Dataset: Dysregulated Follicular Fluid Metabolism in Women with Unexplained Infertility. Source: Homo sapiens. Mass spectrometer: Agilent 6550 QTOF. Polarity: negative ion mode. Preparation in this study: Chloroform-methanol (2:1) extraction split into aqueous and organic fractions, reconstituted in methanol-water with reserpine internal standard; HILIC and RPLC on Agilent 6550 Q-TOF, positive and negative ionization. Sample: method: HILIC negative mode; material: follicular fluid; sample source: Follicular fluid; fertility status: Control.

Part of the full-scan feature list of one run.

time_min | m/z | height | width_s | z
17.69 | 795.015 | 5.9e2 | 15 | -
17.72 | 172.953 | 1.8e3 | 22 | -
17.72 | 292.884 | 1.7e3 | 19 | -
17.72 | 233.917 | 1.5e3 | 18 | -
17.72 | 162.999 | 1.1e3 | 241 | -
17.72 | 342.017 | 8.9e2 | 50 | -
17.72 | 195.900 | 7.4e2 | 67 | -
17.72 | 235.914 | 6.5e2 | 7 | -
17.72 | 751.008 | 6.3e2 | 44 | -
17.72 | 763.009 | 6.1e2 | 19 | -
17.72 | 270.035 | 6.1e2 | 29 | -
17.72 | 215.003 | 6.1e2 | 30 | -
17.72 | 310.895 | 6.1e2 | 11 | -
17.72 | 156.938 | 6.1e2 | 8 | -
17.72 | 863.007 | 5.7e2 | 18 | -
17.72 | 771.006 | 5.3e2 | 17 | -
17.72 | 588.997 | 5.2e2 | 48 | -
17.72 | 627.002 | 5.1e2 | 10 | -
17.72 | 807.004 | 5.0e2 | 10 | -
17.72 | 671.005 | 4.8e2 | 19 | -
17.72 | 621.006 | 4.5e2 | 13 | -
17.72 | 651.017 | 4.1e2 | 11 | -
17.72 | 821.003 | 4.0e2 | 21 | -
17.76 | 272.877 | 9.4e2 | 26 | -
17.76 | 274.873 | 9.2e2 | 14 | -
17.76 | 268.894 | 7.7e2 | 15 | -
17.76 | 147.005 | 7.7e2 | 156 | -
17.76 | 186.071 | 6.5e2 | 14 | -
17.76 | 502.196 | 6.2e2 | 26 | -
17.76 | 415.045 | 5.9e2 | 15 | -
17.76 | 495.294 | 5.6e2 | 22 | -
17.76 | 685.006 | 5.6e2 | 23 | -
17.76 | 953.011 | 5.5e2 | 11 | -
17.76 | 370.861 | 5.2e2 | 12 | -
17.76 | 144.965 | 4.9e2 | 14 | -
17.76 | 787.002 | 4.9e2 | 16 | -
17.76 | 658.994 | 4.2e2 | 20 | -
17.80 | 828.112 | 1.4e3 | 154 | 1
17.80 | 391.087 | 8.2e2 | 95 | -
17.80 | 802.129 | 7.9e2 | 22 | -
17.80 | 100.923 | 7.0e2 | 26 | -
17.80 | 845.012 | 6.6e2 | 57 | -
17.80 | 375.091 | 6.2e2 | 11 | -
17.80 | 675.000 | 6.2e2 | 20 | -
17.80 | 583.244 | 6.0e2 | 56 | -
17.80 | 870.999 | 5.3e2 | 13 | -
17.80 | 664.084 | 5.2e2 | 81 | -
17.80 | 638.997 | 5.1e2 | 18 | -
17.85 | 142.968 | 1.6e3 | 69 | -
17.85 | 125.942 | 7.6e2 | 56 | -
17.85 | 193.974 | 7.3e2 | 33 | -
17.85 | 313.092 | 6.4e2 | 38 | -
17.85 | 885.003 | 5.9e2 | 24 | -
17.85 | 770.991 | 5.7e2 | 15 | -
17.85 | 620.992 | 5.4e2 | 11 | -
17.85 | 949.011 | 5.2e2 | 54 | -
17.85 | 634.996 | 4.8e2 | 11 | -
17.85 | 789.012 | 4.2e2 | 15 | -
17.86 | 842.124 | 1.4e3 | 209 | -
17.86 | 443.086 | 8.2e2 | 18 | -
17.86 | 754.994 | 6.7e2 | 26 | -
17.86 | 803.003 | 6.2e2 | 11 | -
17.86 | 687.003 | 6.0e2 | 18 | -
17.86 | 360.096 | 5.3e2 | 11 | -
17.86 | 703.001 | 5.3e2 | 27 | -
17.86 | 118.922 | 5.0e2 | 15 | -
17.86 | 851.009 | 4.9e2 | 20 | -
17.86 | 861.000 | 4.7e2 | 19 | -
17.88 | 361.093 | 9.0e2 | 36 | -
17.88 | 755.127 | 8.7e2 | 190 | -
17.88 | 593.000 | 6.3e2 | 16 | -
17.88 | 890.998 | 6.2e2 | 16 | -
17.88 | 850.644 | 5.7e2 | 36 | -
17.88 | 927.002 | 5.1e2 | 19 | -
17.88 | 654.999 | 4.9e2 | 22 | -
17.88 | 825.007 | 4.7e2 | 14 | -
17.92 | 140.972 | 1.7e3 | 59 | -
17.92 | 610.995 | 8.1e2 | 53 | -
17.92 | 420.106 | 7.1e2 | 18 | -
17.92 | 625.007 | 6.8e2 | 25 | -
17.92 | 821.614 | 6.7e2 | 25 | -
17.92 | 797.007 | 6.3e2 | 38 | -
17.92 | 717.003 | 5.8e2 | 22 | -
17.92 | 428.119 | 5.6e2 | 21 | -
17.92 | 909.005 | 5.4e2 | 17 | -
17.92 | 897.014 | 5.0e2 | 37 | -
17.92 | 860.986 | 4.6e2 | 12 | -
17.92 | 907.013 | 4.2e2 | 25 | -
17.95 | 843.126 | 7.3e2 | 159 | -
17.95 | 813.131 | 6.9e2 | 93 | -
17.95 | 877.013 | 5.7e2 | 24 | -
17.95 | 570.991 | 5.6e2 | 45 | -
17.95 | 767.007 | 5.3e2 | 23 | -
17.95 | 915.013 | 5.2e2 | 30 | -
17.95 | 999.016 | 5.2e2 | 19 | -
17.95 | 358.079 | 4.9e2 | 18 | -
17.95 | 690.984 | 4.6e2 | 23 | -
17.95 | 811.366 | 4.1e2 | 14 | -
17.99 | 171.826 | 2.0e3 | 151 | -
17.99 | 414.132 | 1.6e3 | 23 | -
17.99 | 389.070 | 7.1e2 | 18 | -
17.99 | 815.007 | 6.9e2 | 38 | -
17.99 | 702.989 | 6.4e2 | 11 | -
17.99 | 874.992 | 6.4e2 | 11 | -
17.99 | 295.039 | 6.2e2 | 14 | -
17.99 | 321.203 | 6.0e2 | 8 | -
17.99 | 857.011 | 5.9e2 | 39 | -
17.99 | 815.113 | 5.1e2 | 16 | -
17.99 | 971.026 | 5.1e2 | 12 | -
17.99 | 404.131 | 4.9e2 | 14 | -
17.99 | 678.979 | 4.7e2 | 11 | -
17.99 | 951.560 | 4.6e2 | 14 | -
17.99 | 732.012 | 4.3e2 | 22 | -
17.99 | 308.032 | 3.8e2 | 16 | -
18.04 | 384.128 | 8.6e2 | 107 | -
18.04 | 772.994 | 5.8e2 | 40 | -
18.04 | 854.998 | 5.7e2 | 39 | -
18.04 | 239.048 | 5.5e2 | 12 | -
18.04 | 829.003 | 5.5e2 | 28 | -
18.04 | 852.990 | 4.9e2 | 24 | -
18.05 | 865.001 | 6.9e2 | 51 | -
18.05 | 640.990 | 6.3e2 | 18 | -
18.05 | 776.987 | 5.9e2 | 28 | -
18.05 | 913.005 | 5.8e2 | 7 | -
18.05 | 672.993 | 5.7e2 | 43 | -
18.05 | 887.005 | 5.4e2 | 22 | -
18.05 | 728.998 | 5.1e2 | 9 | -
18.05 | 763.013 | 5.1e2 | 13 | -
18.05 | 138.015 | 4.8e2 | 14 | -
18.05 | 612.997 | 4.5e2 | 18 | -
18.07 | 117.925 | 1.6e3 | 158 | -
18.07 | 123.945 | 7.6e2 | 33 | -
18.07 | 195.971 | 7.6e2 | 67 | -
18.07 | 443.086 | 7.0e2 | 12 | -
18.07 | 788.999 | 6.1e2 | 29 | -
18.07 | 779.002 | 6.0e2 | 66 | -
18.07 | 671.000 | 5.7e2 | 20 | -
18.07 | 210.927 | 5.5e2 | 9 | -
18.07 | 472.161 | 5.5e2 | 29 | -
18.07 | 803.015 | 5.5e2 | 35 | -
18.07 | 323.065 | 5.5e2 | 14 | -
18.07 | 836.990 | 5.4e2 | 27 | -
18.07 | 637.001 | 5.4e2 | 43 | -
18.07 | 918.998 | 5.3e2 | 18 | -
18.07 | 979.008 | 5.1e2 | 14 | -
18.07 | 981.008 | 4.9e2 | 9 | -
18.07 | 756.130 | 4.3e2 | 30 | -
18.10 | 323.024 | 1.1e3 | 20 | -
18.10 | 431.080 | 9.5e2 | 73 | -
18.10 | 370.111 | 8.0e2 | 175 | -
18.10 | 547.067 | 5.5e2 | 22 | -
18.10 | 931.010 | 5.4e2 | 16 | -
18.10 | 578.989 | 5.4e2 | 20 | -
18.10 | 682.997 | 5.2e2 | 27 | -
18.10 | 650.990 | 5.2e2 | 16 | -
18.10 | 694.996 | 5.2e2 | 20 | -
18.10 | 939.002 | 5.2e2 | 34 | -
18.10 | 818.529 | 4.5e2 | 29 | -
18.14 | 389.112 | 7.6e2 | 18 | -
18.14 | 118.923 | 7.1e2 | 31 | -
18.14 | 863.013 | 6.9e2 | 9 | -
18.14 | 793.519 | 6.5e2 | 40 | -
18.14 | 838.992 | 5.9e2 | 31 | -
18.14 | 143.030 | 5.8e2 | 9 | -
18.14 | 915.006 | 5.1e2 | 11 | -
18.14 | 957.019 | 4.9e2 | 29 | -
18.14 | 989.004 | 4.8e2 | 18 | -
18.14 | 921.003 | 4.7e2 | 9 | -
18.14 | 859.002 | 4.6e2 | 39 | -
18.14 | 969.013 | 4.5e2 | 11 | -
18.18 | 132.896 | 1.7e3 | 144 | -
18.18 | 443.163 | 8.8e2 | 44 | -
18.18 | 277.044 | 8.2e2 | 101 | -
18.18 | 372.106 | 7.9e2 | 22 | -
18.18 | 793.003 | 7.0e2 | 86 | -
18.18 | 479.164 | 6.4e2 | 128 | -
18.18 | 421.299 | 6.0e2 | 26 | -
18.18 | 572.989 | 6.0e2 | 20 | -
18.18 | 689.003 | 5.4e2 | 22 | -
18.18 | 939.014 | 5.2e2 | 18 | -
18.18 | 740.999 | 5.0e2 | 14 | -
18.18 | 963.006 | 4.8e2 | 49 | -
18.18 | 790.994 | 4.7e2 | 34 | -
18.21 | 820.546 | 9.9e2 | 72 | 1
18.21 | 442.131 | 7.3e2 | 54 | -
18.21 | 295.043 | 7.1e2 | 40 | -
18.21 | 360.095 | 6.0e2 | 13 | -
18.21 | 735.006 | 5.9e2 | 16 | -
18.21 | 824.994 | 5.9e2 | 37 | -
18.21 | 781.008 | 5.9e2 | 18 | -
18.21 | 638.989 | 5.4e2 | 20 | -
18.21 | 313.159 | 5.1e2 | 25 | -
18.21 | 600.990 | 4.6e2 | 20 | -
18.25 | 827.109 | 2.0e3 | 232 | -
18.25 | 473.162 | 1.2e3 | 210 | -
18.25 | 745.011 | 6.8e2 | 18 | -
18.25 | 646.983 | 5.9e2 | 36 | -
18.25 | 544.194 | 5.8e2 | 39 | -
18.25 | 745.524 | 5.7e2 | 33 | -
18.25 | 795.012 | 5.6e2 | 33 | -
18.25 | 829.113 | 5.5e2 | 25 | -
18.25 | 905.001 | 5.5e2 | 13 | -
18.25 | 632.991 | 5.3e2 | 20 | -
18.25 | 901.009 | 5.1e2 | 41 | -
18.25 | 687.005 | 4.8e2 | 15 | -
18.29 | 283.037 | 1.2e3 | 147 | -
18.29 | 792.516 | 9.5e2 | 113 | -
18.29 | 431.161 | 7.8e2 | 38 | -
18.29 | 433.166 | 6.7e2 | 20 | -
18.29 | 727.004 | 5.9e2 | 38 | -
18.29 | 960.996 | 4.5e2 | 27 | -
18.32 | 631.494 | 6.9e2 | 163 | -
18.32 | 596.985 | 6.7e2 | 30 | -
18.32 | 425.079 | 6.7e2 | 21 | -
18.32 | 714.996 | 6.0e2 | 47 | -
18.32 | 987.015 | 6.0e2 | 19 | -
18.32 | 676.988 | 5.9e2 | 23 | -
18.32 | 853.008 | 5.9e2 | 31 | -
18.32 | 712.992 | 5.7e2 | 33 | -
18.32 | 467.303 | 5.6e2 | 59 | -
18.32 | 830.996 | 5.5e2 | 24 | -
18.32 | 445.165 | 5.5e2 | 22 | -
18.32 | 759.002 | 5.1e2 | 25 | -
18.32 | 574.998 | 5.0e2 | 20 | -
18.32 | 339.024 | 4.8e2 | 13 | -
18.36 | 137.888 | 1.4e3 | 166 | -
18.36 | 841.126 | 1.1e3 | 224 | -
18.36 | 881.001 | 6.2e2 | 20 | -
18.36 | 375.093 | 6.2e2 | 44 | -
18.36 | 925.012 | 5.9e2 | 42 | -
18.36 | 782.998 | 5.6e2 | 15 | -
18.36 | 658.988 | 5.5e2 | 31 | -
18.36 | 514.191 | 5.5e2 | 22 | -
18.36 | 358.015 | 4.9e2 | 20 | -
18.36 | 626.972 | 4.6e2 | 20 | -
18.40 | 389.106 | 1.0e3 | 11 | -
18.40 | 802.124 | 6.7e2 | 125 | -
18.40 | 304.056 | 6.3e2 | 60 | -
18.40 | 749.005 | 5.3e2 | 24 | -
18.40 | 879.015 | 4.7e2 | 25 | -
18.44 | 794.525 | 8.1e2 | 115 | -
18.44 | 893.006 | 7.2e2 | 22 | -
18.44 | 867.000 | 6.8e2 | 15 | -
18.44 | 653.002 | 6.6e2 | 43 | -
18.44 | 123.945 | 6.2e2 | 14 | -
18.44 | 929.008 | 5.3e2 | 27 | -
18.44 | 941.007 | 5.2e2 | 18 | -
18.44 | 510.994 | 5.2e2 | 28 | -
18.44 | 907.014 | 5.2e2 | 20 | -
18.47 | 801.007 | 8.9e2 | 93 | -
18.47 | 833.001 | 7.5e2 | 128 | -
18.47 | 383.169 | 6.9e2 | 59 | -
18.47 | 668.996 | 6.3e2 | 26 | -
18.47 | 855.011 | 6.1e2 | 14 | -
18.47 | 887.005 | 5.8e2 | 21 | -
18.47 | 904.982 | 5.8e2 | 22 | -
18.47 | 792.985 | 5.5e2 | 37 | -
18.47 | 556.985 | 5.2e2 | 14 | -
18.47 | 650.981 | 5.2e2 | 22 | -
18.51 | 688.993 | 7.1e2 | 63 | -
18.51 | 654.990 | 6.7e2 | 20 | -
18.51 | 931.003 | 5.6e2 | 44 | -
18.51 | 556.206 | 5.4e2 | 31 | -
18.55 | 774.996 | 8.8e2 | 55 | -
18.55 | 736.998 | 8.0e2 | 73 | -
18.55 | 215.026 | 7.2e2 | 61 | -
18.55 | 843.014 | 7.1e2 | 20 | -
18.55 | 699.002 | 6.5e2 | 57 | -
18.55 | 628.984 | 6.5e2 | 69 | -
18.55 | 895.003 | 6.3e2 | 20 | -
18.55 | 694.993 | 5.9e2 | 49 | -
18.55 | 797.009 | 5.6e2 | 29 | -
18.55 | 652.993 | 5.5e2 | 48 | -
18.55 | 945.005 | 5.5e2 | 69 | -
18.55 | 951.024 | 4.2e2 | 18 | -
18.55 | 174.054 | 4.2e2 | 16 | -
18.58 | 644.235 | 1.9e3 | 242 | -
18.58 | 114.930 | 9.6e2 | 163 | -
18.58 | 638.991 | 7.6e2 | 30 | -
18.58 | 770.991 | 6.5e2 | 18 | -
18.58 | 935.006 | 6.3e2 | 18 | -
18.58 | 263.048 | 6.1e2 | 38 | -
18.58 | 943.014 | 5.8e2 | 32 | -
18.58 | 976.993 | 5.0e2 | 14 | -
18.58 | 929.021 | 4.9e2 | 20 | -
18.58 | 450.093 | 4.9e2 | 19 | -
18.60 | 731.007 | 8.5e2 | 82 | -
18.60 | 239.047 | 7.0e2 | 22 | -
18.60 | 763.005 | 7.0e2 | 11 | -
18.60 | 428.154 | 6.2e2 | 21 | -
18.60 | 825.008 | 5.6e2 | 42 | -
18.60 | 690.980 | 5.3e2 | 18 | -
18.60 | 949.019 | 4.5e2 | 17 | -
18.64 | 953.010 | 7.7e2 | 126 | -
18.64 | 827.019 | 7.3e2 | 18 | -
18.64 | 739.003 | 7.2e2 | 57 | -
18.64 | 773.002 | 7.0e2 | 29 | -
18.64 | 744.995 | 6.7e2 | 44 | -
18.64 | 624.997 | 6.7e2 | 72 | -
18.64 | 415.139 | 6.5e2 | 43 | -
18.64 | 573.235 | 5.3e2 | 20 | -
18.64 | 171.014 | 4.8e2 | 19 | -
18.69 | 298.028 | 1.1e3 | 128 | -
18.69 | 783.010 | 7.9e2 | 57 | -
18.69 | 788.996 | 6.8e2 | 18 | -
18.69 | 369.116 | 6.4e2 | 31 | -
18.69 | 813.003 | 6.4e2 | 25 | -
18.69 | 710.991 | 5.7e2 | 19 | -
18.69 | 535.329 | 5.4e2 | 11 | -
18.69 | 765.010 | 5.0e2 | 17 | -
18.69 | 903.011 | 4.9e2 | 17 | -
18.69 | 935.026 | 4.6e2 | 17 | -
18.69 | 967.016 | 4.4e2 | 18 | -
18.73 | 617.034 | 8.2e2 | 11 | -
18.73 | 795.004 | 8.1e2 | 31 | -
18.73 | 318.058 | 7.6e2 | 14 | -
18.73 | 722.994 | 7.3e2 | 73 | -
18.73 | 608.984 | 7.0e2 | 69 | -
18.73 | 606.995 | 6.8e2 | 29 | -
18.73 | 433.163 | 6.7e2 | 101 | -
18.73 | 803.005 | 6.5e2 | 49 | -
18.73 | 128.995 | 6.4e2 | 81 | -
18.73 | 328.029 | 6.1e2 | 12 | -
18.73 | 790.999 | 6.0e2 | 30 | -
18.73 | 186.072 | 6.0e2 | 34 | -
18.73 | 905.005 | 6.0e2 | 27 | -
18.73 | 948.997 | 5.5e2 | 14 | -
18.73 | 977.010 | 5.5e2 | 45 | -
18.73 | 900.998 | 5.4e2 | 31 | -
18.73 | 959.000 | 5.4e2 | 14 | -
18.77 | 397.219 | 8.0e2 | 24 | -
18.77 | 733.004 | 7.6e2 | 106 | -
18.77 | 923.008 | 5.7e2 | 46 | -
18.77 | 811.368 | 5.6e2 | 18 | -
18.77 | 676.996 | 5.1e2 | 11 | -
18.77 | 995.008 | 4.8e2 | 15 | -
18.79 | 514.198 | 8.2e2 | 42 | -
18.79 | 387.093 | 7.7e2 | 138 | -
18.79 | 502.197 | 7.6e2 | 73 | -
18.79 | 139.000 | 7.5e2 | 20 | -
18.79 | 700.997 | 7.4e2 | 37 | -
18.79 | 672.992 | 7.1e2 | 25 | -
18.79 | 602.993 | 6.8e2 | 83 | -
18.79 | 658.993 | 6.3e2 | 29 | -
18.79 | 296.051 | 5.4e2 | 34 | -
18.79 | 975.011 | 5.3e2 | 19 | -
18.83 | 879.006 | 7.9e2 | 66 | -
18.83 | 358.083 | 7.8e2 | 41 | -
18.83 | 851.003 | 7.6e2 | 58 | -
18.83 | 742.988 | 6.8e2 | 27 | -
18.83 | 349.080 | 6.4e2 | 45 | -
18.83 | 884.988 | 6.4e2 | 57 | -
18.83 | 939.014 | 6.2e2 | 37 | -
18.83 | 574.996 | 6.1e2 | 38 | -
18.83 | 893.015 | 5.5e2 | 16 | -
18.83 | 249.969 | 5.3e2 | 16 | -
18.83 | 445.167 | 5.2e2 | 14 | -
18.83 | 585.233 | 4.5e2 | 14 | -
18.83 | 612.996 | 4.3e2 | 14 | -
18.84 | 592.994 | 8.3e2 | 70 | -
18.84 | 409.261 | 7.2e2 | 158 | -
18.84 | 769.000 | 7.1e2 | 72 | -
18.84 | 496.988 | 6.4e2 | 47 | -
18.84 | 965.012 | 6.4e2 | 80 | -
18.84 | 963.017 | 6.4e2 | 27 | -
18.84 | 662.995 | 6.2e2 | 39 | -
18.84 | 318.088 | 6.1e2 | 43 | -
18.84 | 634.990 | 6.0e2 | 19 | -
18.84 | 177.037 | 5.7e2 | 22 | -
18.84 | 422.101 | 5.2e2 | 29 | -
18.84 | 564.982 | 4.8e2 | 21 | -
18.84 | 821.554 | 4.8e2 | 21 | -
18.88 | 289.062 | 1.2e3 | 245 | -
18.88 | 614.985 | 7.1e2 | 35 | -
18.88 | 951.558 | 6.6e2 | 54 | -
18.88 | 372.100 | 6.3e2 | 14 | -
18.88 | 829.002 | 6.2e2 | 33 | -
18.88 | 118.923 | 6.2e2 | 32 | -
18.88 | 913.005 | 6.2e2 | 53 | -
18.88 | 560.989 | 6.2e2 | 45 | -
18.88 | 916.994 | 6.1e2 | 13 | -
18.88 | 513.168 | 5.7e2 | 21 | -
18.88 | 981.015 | 5.5e2 | 35 | -
18.88 | 779.007 | 5.4e2 | 45 | -
18.92 | 402.123 | 2.0e3 | 211 | -
18.92 | 389.110 | 1.0e3 | 33 | -
18.92 | 431.165 | 1.0e3 | 36 | -
18.92 | 817.002 | 8.4e2 | 89 | -
18.92 | 360.129 | 7.7e2 | 15 | -
18.92 | 699.016 | 7.2e2 | 17 | -
18.92 | 783.373 | 6.6e2 | 158 | -
18.92 | 915.014 | 5.7e2 | 36 | -
18.92 | 899.004 | 5.6e2 | 101 | -
18.92 | 985.016 | 5.2e2 | 33 | -
18.92 | 544.975 | 4.7e2 | 16 | -
18.92 | 943.005 | 4.5e2 | 11 | -
18.96 | 125.896 | 1.6e3 | 165 | -
18.96 | 146.020 | 1.5e3 | 252 | -
18.96 | 215.004 | 7.4e2 | 81 | -
18.96 | 807.001 | 6.8e2 | 94 | -
